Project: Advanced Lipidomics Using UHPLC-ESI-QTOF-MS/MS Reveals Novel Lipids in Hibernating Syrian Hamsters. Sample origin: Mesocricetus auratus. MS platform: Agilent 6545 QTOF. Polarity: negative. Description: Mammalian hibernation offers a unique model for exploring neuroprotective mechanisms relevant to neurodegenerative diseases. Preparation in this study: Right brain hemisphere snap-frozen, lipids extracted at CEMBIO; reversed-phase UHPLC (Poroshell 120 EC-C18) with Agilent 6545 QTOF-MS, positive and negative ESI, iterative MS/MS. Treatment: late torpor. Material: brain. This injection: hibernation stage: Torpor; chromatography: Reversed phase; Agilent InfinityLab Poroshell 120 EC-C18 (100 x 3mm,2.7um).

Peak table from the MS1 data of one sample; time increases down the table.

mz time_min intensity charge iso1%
309.204 2.15 1.1e3 - -
852.290 2.15 6.6e2 1 53
606.281 2.16 3.5e3 1 37
688.283 2.16 2.4e3 1 40
368.281 2.16 8.6e2 - -
182.936 2.16 7.1e2 - -
770.287 2.17 1.2e3 1 46
206.936 2.17 1.1e3 - -
381.231 2.18 6.9e2 - -
632.275 2.18 6.7e2 - -
223.020 2.18 8.7e2 - -
664.418 2.19 1.3e3 1 36
578.347 2.20 6.7e2 - -
277.217 2.22 3.7e3 1 21
522.281 2.23 1.4e3 1 40
746.286 2.23 1.3e3 1 37
608.275 2.23 6.7e2 - -
582.281 2.24 3.3e3 1 36
664.283 2.24 2.5e3 1 40
169.973 2.25 8.3e2 - -
686.264 2.25 8.2e2 - -
194.082 2.26 7.8e2 - -
223.024 2.28 1.3e3 - -
328.983 2.28 9.0e2 - -
169.983 2.28 9.0e2 - -
469.023 2.28 7.8e2 - -
239.066 2.28 8.2e2 - -
476.278 2.30 7.9e2 - -
509.288 2.32 7.8e2 - -
323.259 2.35 1.0e3 - -
335.220 2.37 8.8e2 - -
554.346 2.39 3.2e3 1 37
573.241 2.39 2.1e3 1 40
655.472 2.39 1.9e3 1 44
349.214 2.39 1.9e3 1 22
412.211 2.39 1.6e3 1 29
655.245 2.39 1.4e3 1 32
545.210 2.39 1.3e3 1 36
305.215 2.39 1.2e3 - -
363.209 2.39 8.9e2 - -
191.180 2.39 7.1e2 - -
425.215 2.40 2.9e3 1 29
435.230 2.40 1.7e3 1 23
677.454 2.40 1.6e3 1 42
1248.233 2.40 1.4e3 1 52
393.241 2.40 1.2e3 - -
553.400 2.40 1.1e3 1 36
411.216 2.40 9.0e2 - -
431.217 2.40 6.8e2 - -
517.233 2.40 6.6e2 - -
759.457 2.40 6.6e2 - -
146.966 2.45 1.6e3 - -
169.983 2.46 9.6e2 - -
452.278 2.49 1.4e3 1 30
356.280 2.50 1.4e3 - -
210.960 2.51 7.2e2 - -
226.943 2.51 6.7e2 - -
349.274 2.52 2.5e3 1 30
361.259 2.52 1.6e3 1 33
158.975 2.52 8.3e2 - -
631.244 2.56 1.9e3 1 31
713.245 2.56 8.6e2 1 36
549.241 2.57 3.1e3 1 27
369.242 2.57 1.6e3 - -
407.217 2.57 8.3e2 - -
793.461 2.57 7.2e2 - -
589.234 2.57 7.2e2 - -
607.472 2.57 3.1e3 1 36
259.243 2.57 2.8e3 1 20
629.455 2.57 2.7e3 1 52
411.230 2.57 2.4e3 1 23
1224.232 2.57 2.0e3 1 50
388.211 2.57 1.8e3 1 23
325.213 2.57 1.6e3 1 27
529.400 2.57 1.3e3 1 54
412.343 2.57 1.3e3 1 43
711.458 2.57 1.2e3 1 36
521.210 2.57 9.6e2 - -
361.191 2.57 9.1e2 - -
285.221 2.57 8.5e2 - -
439.208 2.57 8.1e2 - -
642.484 2.57 8.0e2 - -
711.521 2.57 7.8e2 - -
172.957 2.57 6.8e2 - -
405.206 2.57 6.7e2 - -
580.361 2.58 2.7e3 1 38
387.215 2.58 1.3e3 - -
491.238 2.58 1.2e3 1 39
798.564 2.58 9.5e2 1 73
480.317 2.58 7.1e2 - -
636.348 2.59 3.3e3 1 35
428.338 2.59 9.2e2 1 39
718.351 2.60 1.4e3 1 38
800.354 2.60 6.7e2 1 53
169.974 2.61 8.3e2 - -
542.290 2.61 8.2e2 - -
526.293 2.63 1.5e3 1 38
226.164 2.65 1.0e3 - -
227.201 2.66 2.4e3 1 23
410.326 2.67 8.5e2 - -
350.306 2.67 6.5e2 - -
478.293 2.67 2.7e3 1 27
361.236 2.67 1.6e3 - -
560.289 2.67 8.8e2 - -
534.281 2.68 2.1e3 1 31
616.284 2.68 1.7e3 - -
443.240 2.68 6.6e2 - -
698.287 2.69 7.8e2 - -
430.296 2.70 1.6e3 - -
431.300 2.70 7.7e2 - -
587.257 2.73 1.5e3 1 48
691.241 2.73 1.3e3 1 27
609.238 2.73 1.2e3 - -
505.254 2.74 3.1e3 - -
528.308 2.75 1.3e3 1 37
514.324 2.75 9.4e2 - -
744.367 2.76 1.0e3 1 43
662.364 2.77 2.0e3 1 40
506.258 2.77 7.7e2 - -
517.253 2.77 6.9e2 - -
346.274 2.77 9.1e2 - -
305.248 2.79 2.4e3 1 24
382.295 2.79 1.5e3 - -
102.974 2.82 7.7e2 - -
468.301 2.82 7.1e2 - -
461.290 2.84 1.9e3 - -
560.296 2.85 3.0e3 1 30
642.299 2.85 2.2e3 1 43
681.323 2.85 7.9e2 - -
724.303 2.86 1.0e3 - -
524.299 2.89 4.0e3 1 25
655.421 2.89 1.3e3 1 38
610.312 2.89 8.1e2 1 60
411.252 2.90 1.8e3 1 23
546.280 2.90 8.5e2 1 46
433.272 2.92 8.1e2 - -
341.305 2.92 1.3e3 - -
437.290 2.93 2.5e3 - -
551.009 2.94 8.2e2 - -
408.919 2.96 6.6e2 - -
223.020 2.97 1.1e3 - -
387.252 3.00 8.4e2 - -
469.006 3.00 8.0e2 - -
239.061 3.05 2.1e3 - -
313.078 3.05 1.1e3 - -
436.282 3.06 4.5e3 - -
223.027 3.06 3.8e3 1 21
633.509 3.06 3.0e3 1 48
459.231 3.06 1.2e3 1 30
518.290 3.06 1.1e3 - -
623.236 3.06 9.7e2 - -
139.023 3.06 7.1e2 - -
661.526 3.06 6.5e2 - -
501.241 3.07 3.7e3 1 27
583.245 3.07 2.7e3 1 31
1176.233 3.07 2.2e3 1 46
533.454 3.07 2.1e3 1 32
481.400 3.07 1.8e3 1 35
363.230 3.07 1.4e3 - -
351.220 3.07 1.3e3 - -
663.522 3.07 1.3e3 1 49
665.245 3.07 1.3e3 1 35
615.458 3.07 1.2e3 1 41
377.228 3.07 1.2e3 - -
697.461 3.07 1.0e3 1 37
789.238 3.07 8.7e2 - -
779.463 3.07 8.5e2 1 53
707.235 3.07 8.5e2 - -
675.541 3.07 6.9e2 - -
541.234 3.07 1.2e3 - -
321.241 3.07 9.3e2 - -
413.222 3.07 6.6e2 - -
340.207 3.08 1.6e3 - -
295.225 3.08 9.1e2 - -
395.262 3.08 7.3e2 - -
375.274 3.10 1.7e3 1 20
102.974 3.11 9.6e2 - -
413.291 3.12 6.9e2 - -
306.995 3.13 6.9e2 - -
204.940 3.14 8.4e2 - -
178.944 3.15 1.2e3 - -
293.247 3.15 9.0e2 - -
387.251 3.15 7.1e2 - -
298.275 3.17 8.0e2 - -
239.067 3.18 8.7e2 - -
469.006 3.18 8.5e2 - -
544.301 3.21 2.0e3 1 39
626.304 3.21 1.4e3 1 31
427.017 3.21 8.4e2 - -
351.290 3.22 7.1e2 - -
468.280 3.25 7.0e2 - -
281.859 3.25 6.9e2 - -
1202.250 3.26 1.9e3 1 39
667.489 3.26 1.6e3 1 38
485.247 3.26 1.6e3 1 26
649.252 3.26 1.0e3 - -
582.376 3.26 9.9e2 - -
471.248 3.26 8.5e2 - -
321.240 3.26 7.5e2 - -
410.916 3.26 7.4e2 - -
421.205 3.26 6.9e2 - -
469.302 3.26 6.8e2 - -
527.257 3.27 4.6e3 1 27
609.260 3.27 3.0e3 1 32
585.485 3.27 2.5e3 1 45
389.245 3.27 2.0e3 1 21
689.537 3.27 1.6e3 1 42
377.236 3.27 1.5e3 1 39
749.492 3.27 1.5e3 1 43
347.257 3.27 1.4e3 - -
403.246 3.27 1.3e3 - -
567.249 3.27 1.2e3 1 39
701.557 3.27 9.5e2 1 59
831.495 3.27 9.1e2 - -
687.542 3.27 8.6e2 1 64
635.255 3.27 7.1e2 - -
366.226 3.27 2.0e3 - -
507.416 3.27 1.5e3 1 37
691.260 3.27 1.3e3 1 36
480.324 3.27 1.1e3 - -
733.252 3.27 9.0e2 - -
815.253 3.27 7.9e2 - -
421.280 3.27 7.3e2 - -
553.253 3.27 6.9e2 1 41
341.269 3.29 9.7e2 - -
200.892 3.30 1.5e3 - -
429.247 3.30 1.4e3 1 31
413.267 3.31 3.5e3 1 25
495.269 3.31 1.3e3 1 35
577.272 3.31 9.0e2 - -
606.545 3.32 7.5e2 1 43
517.298 3.33 6.9e2 - -
480.312 3.35 3.6e3 - -
324.290 3.35 1.4e3 - -
401.240 3.36 8.0e2 - -
102.974 3.36 7.9e2 - -
562.312 3.36 6.6e2 - -
349.275 3.39 2.6e3 1 27
441.279 3.39 1.5e3 - -
365.248 3.40 1.9e3 1 25
585.509 3.40 1.0e3 - -
375.272 3.40 9.3e2 - -
613.540 3.40 8.3e2 - -
423.266 3.41 8.5e2 - -
469.006 3.41 8.0e2 - -
434.327 3.42 2.5e3 1 36
463.305 3.42 1.1e3 1 33
365.266 3.44 1.3e3 1 22
480.322 3.44 1.3e3 - -
487.325 3.44 1.1e3 - -
551.011 3.44 1.0e3 - -
746.383 3.44 9.0e2 1 44
664.380 3.45 1.3e3 1 38
319.263 3.45 1.0e3 - -
223.020 3.46 1.3e3 - -
422.996 3.46 8.1e2 - -
396.217 3.47 1.1e3 1 36
506.324 3.47 9.1e2 - -
257.239 3.52 2.7e3 - -
391.232 3.52 2.5e3 1 30
422.274 3.52 2.1e3 - -
319.231 3.52 1.6e3 1 20
449.258 3.52 9.4e2 - -
421.277 3.52 7.9e2 - -
644.315 3.53 4.5e3 1 38
423.270 3.53 4.5e3 1 25
277.183 3.53 4.3e3 1 24
613.540 3.53 3.6e3 1 42
413.233 3.53 3.3e3 1 26
291.199 3.53 3.2e3 1 22
305.214 3.53 3.1e3 1 22
599.524 3.53 2.9e3 1 35
726.318 3.53 2.7e3 1 31
441.279 3.53 2.0e3 - -
667.532 3.53 1.2e3 1 49
459.236 3.53 1.1e3 1 49
707.544 3.53 9.1e2 1 46
588.307 3.53 8.0e2 1 48
351.250 3.53 7.1e2 - -
395.278 3.54 3.3e3 1 39
409.242 3.54 2.4e3 1 36
293.176 3.54 2.0e3 - -
471.334 3.54 1.6e3 1 35
808.321 3.54 1.6e3 1 40
374.275 3.54 1.3e3 - -
451.328 3.54 1.2e3 - -
469.300 3.54 1.1e3 - -
666.296 3.54 9.8e2 - -
394.281 3.54 8.8e2 - -
395.312 3.54 8.7e2 - -
670.310 3.54 7.8e2 - -
715.973 3.55 1.7e3 - -
440.284 3.55 9.9e2 - -
355.284 3.55 7.9e2 - -
127.054 3.55 7.7e2 - -
608.393 3.56 7.8e2 - -
435.287 3.57 7.2e2 - -
138.020 3.58 7.0e2 - -
373.308 3.61 8.2e2 - -
377.305 3.62 6.8e2 - -
506.324 3.63 2.7e3 1 32
469.025 3.63 1.5e3 - -
588.326 3.63 8.3e2 - -
204.939 3.67 6.9e2 - -
169.087 3.67 6.5e2 - -
1006.009 3.70 1.3e3 - -
157.122 3.71 1.3e3 - -
242.176 3.72 3.3e3 1 18
239.062 3.73 1.6e3 - -
165.040 3.73 1.0e3 - -
223.025 3.74 2.3e3 1 22
396.217 3.74 2.2e3 1 38
313.077 3.74 1.9e3 1 34
297.046 3.74 6.6e2 - -
399.322 3.75 1.3e3 1 35
514.323 3.75 6.9e2 - -
160.934 3.77 1.1e3 - -
170.969 3.77 8.8e2 - -
169.971 3.82 8.2e2 - -
551.021 3.82 7.3e2 - -
185.944 3.83 1.3e3 - -
469.006 3.87 9.8e2 - -
518.298 3.87 6.6e2 - -
628.320 3.87 8.9e2 1 44
546.317 3.88 1.5e3 1 35
156.942 3.90 1.2e3 - -
439.321 3.91 8.3e2 - -
282.954 3.91 7.1e2 - -
157.122 3.92 2.5e3 - -
468.281 3.94 1.2e3 - -
351.232 3.94 1.1e3 - -
363.291 3.94 1.0e3 - -
627.556 3.96 2.8e3 1 40
134.894 3.96 7.2e2 - -
368.241 3.97 2.9e3 1 26
1204.265 3.97 2.3e3 1 46
349.273 3.97 1.8e3 1 23
487.261 3.97 1.6e3 1 35
239.066 3.97 1.0e3 - -
395.265 3.97 8.9e2 - -
501.276 3.97 7.6e2 - -
959.517 3.97 7.2e2 - -
611.276 3.97 4.3e3 1 33
691.553 3.97 4.1e3 1 58
589.517 3.97 3.7e3 1 40
391.261 3.97 2.9e3 1 18
671.520 3.97 2.8e3 1 37
703.573 3.97 2.7e3 1 59
379.252 3.97 2.4e3 1 28
753.522 3.97 2.1e3 1 38
835.526 3.97 1.8e3 1 44
421.298 3.97 1.8e3 1 25
569.266 3.97 1.7e3 1 42
651.268 3.97 1.2e3 1 28
555.264 3.97 1.2e3 - -
473.264 3.97 1.1e3 - -
393.267 3.97 1.1e3 - -
405.260 3.97 1.1e3 1 31
917.526 3.97 8.7e2 1 79
390.265 3.97 8.1e2 - -
622.516 3.97 7.6e2 - -
637.271 3.97 7.2e2 - -
689.557 3.98 2.8e3 1 38
693.277 3.98 2.3e3 1 27
341.222 3.98 1.4e3 - -
775.271 3.98 7.6e2 - -
407.281 3.99 2.0e3 - -
509.431 3.99 1.9e3 1 29
735.266 4.00 1.3e3 - -
817.269 4.00 1.2e3 1 36
495.333 4.00 6.8e2 - -
386.327 4.01 3.2e3 1 33
373.295 4.05 2.0e3 1 33
469.007 4.05 1.1e3 - -
517.298 4.06 1.0e3 - -
419.352 4.07 7.8e2 - -
555.259 4.07 7.0e2 - -
176.948 4.08 1.1e3 - -
168.835 4.08 1.1e3 - -
391.282 4.09 3.2e3 1 25
407.274 4.09 1.7e3 - -
473.286 4.09 1.2e3 1 36
491.358 4.09 1.2e3 - -
555.287 4.09 9.1e2 - -
799.107 4.09 9.1e2 - -
369.300 4.10 1.9e3 1 37
637.290 4.10 8.2e2 - -
519.291 4.11 9.5e2 1 37
412.344 4.12 1.2e3 1 39
192.971 4.12 6.8e2 - -
146.008 4.12 6.6e2 - -
101.002 4.13 7.6e2 - -
1006.009 4.14 1.1e3 - -
170.832 4.15 1.5e3 - -
265.253 4.15 1.2e3 - -
146.966 4.16 2.7e3 - -
375.267 4.16 8.7e2 - -
521.274 4.18 1.7e3 - -
613.540 4.19 4.6e3 1 46
403.303 4.19 2.7e3 - -
